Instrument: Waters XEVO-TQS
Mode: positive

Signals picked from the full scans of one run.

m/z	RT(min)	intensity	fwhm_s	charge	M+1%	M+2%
402.291	8.64	1.1e7	16	-	-	-
179.318	8.66	2.2e7	88	-	-	-
578.132	8.66	2.1e7	234	-	-	-
490.117	8.66	1.9e7	148	-	-	-
144.939	8.66	1.7e7	67	-	-	-
387.952	8.66	1.2e7	13	-	-	-
622.682	8.66	1.0e7	17	-	-	-
181.111	8.68	1.7e7	71	-	-	-
149.804	8.68	1.4e7	57	-	-	-
515.146	8.68	1.2e7	5	-	-	-
798.511	8.68	1.1e7	11	-	-	-
798.319	8.70	1.4e7	35	-	-	-
239.946	8.70	1.0e7	10	-	-	-
181.239	8.72	1.7e7	71	-	-	-
179.190	8.73	3.4e7	109	-	-	-
709.798	8.73	1.2e7	17	-	-	-
797.999	8.73	1.1e7	20	-	-	-
178.998	8.75	3.4e7	107	-	-	-
180.727	8.77	1.5e7	53	-	-	-
149.676	8.77	1.3e7	18	-	-	-
163.825	8.77	1.0e7	14	-	-	-
163.953	8.77	1.0e7	18	-	-	-
685.795	8.77	1.0e7	6	-	-	-
533.773	8.79	1.7e7	136	-	-	-
534.605	8.79	1.2e7	31	-	-	-
665.696	8.79	1.1e7	12	-	-	-
534.221	8.80	2.1e7	236	-	-	-
666.528	8.80	1.3e7	59	-	-	-
751.210	8.82	1.1e7	11	-	-	-
622.362	8.84	2.0e7	161	-	-	-
621.722	8.84	1.5e7	95	-	-	-
150.317	8.84	1.4e7	60	-	-	-
487.109	8.84	1.2e7	8	-	-	-
685.987	8.84	1.0e7	12	-	-	-
178.934	8.86	3.2e7	101	-	-	-
797.935	8.86	1.1e7	31	-	-	-
489.669	8.86	9.6e6	10	-	-	-
178.614	8.87	2.5e7	87	-	-	-
754.346	8.87	1.4e7	58	-	-	-
577.684	8.87	1.4e7	49	-	-	-
446.397	8.87	1.3e7	53	-	-	-
759.595	8.87	1.1e7	7	-	-	-
754.538	8.87	9.9e6	11	-	-	-
179.062	8.89	3.1e7	107	-	-	-
180.663	8.89	1.3e7	41	-	-	-
798.255	8.89	1.3e7	41	-	-	-
754.474	8.89	1.2e7	19	-	-	-
164.017	8.89	1.1e7	11	-	-	-
179.126	8.91	3.3e7	110	-	-	-
534.093	8.91	2.1e7	212	-	-	-
181.047	8.91	1.6e7	75	-	-	-
180.919	8.91	1.6e7	80	-	-	-
666.464	8.91	1.6e7	51	-	-	-
578.644	8.91	1.3e7	35	-	-	-
179.254	8.93	2.8e7	108	-	-	-
180.983	8.93	1.7e7	77	-	-	-
240.202	8.93	1.3e7	49	-	-	-
798.063	8.93	1.1e7	22	-	-	-
178.870	8.94	3.4e7	108	-	-	-
578.580	8.96	1.6e7	66	-	-	-
621.850	8.98	1.7e7	139	-	-	-
149.740	8.98	1.5e7	47	-	-	-
149.996	9.00	1.7e7	86	-	-	-
149.932	9.00	1.6e7	67	-	-	-
402.163	9.00	1.3e7	20	-	-	-
161.969	9.02	1.9e7	245	-	-	-
181.175	9.02	1.7e7	72	-	-	-
402.291	9.02	1.3e7	11	-	-	-
180.791	9.03	1.6e7	67	-	-	-
179.382	9.03	1.4e7	6	-	-	-
240.330	9.07	1.3e7	33	-	-	-
402.227	9.07	1.3e7	13	-	-	-
250.573	9.10	3.0e7	196	-	-	-
233.544	9.10	1.5e7	85	-	-	-
252.877	9.12	3.2e7	198	-	-	-
751.018	9.12	1.5e7	30	-	-	-
253.133	9.14	2.8e7	185	-	-	-
252.621	9.14	2.8e7	197	-	-	-
343.846	9.14	1.5e7	6	-	-	-
251.021	9.16	3.3e7	203	-	-	-
252.813	9.16	3.3e7	196	-	-	-
253.005	9.16	3.2e7	177	-	-	-
252.557	9.16	2.7e7	188	-	-	-
387.952	9.16	1.7e7	20	-	-	-
750.698	9.16	1.4e7	26	-	-	-
324.833	9.17	1.7e7	13	-	-	-
324.641	9.17	1.7e7	107	-	-	-
341.669	9.19	2.8e7	38	-	-	-
341.477	9.19	2.3e7	38	-	-	-
251.213	9.19	2.3e7	191	-	-	-
339.941	9.19	2.2e7	34	-	-	-
341.413	9.19	2.1e7	35	-	-	-
611.993	9.19	2.0e7	10	-	-	-
611.929	9.19	1.9e7	8	-	-	-
611.417	9.19	1.6e7	7	-	-	-
324.897	9.19	1.6e7	103	-	-	-
459.839	9.19	1.6e7	10	-	-	-
253.261	9.19	1.6e7	122	-	-	-
324.961	9.19	1.5e7	15	-	-	-
252.749	9.21	3.1e7	186	-	-	-
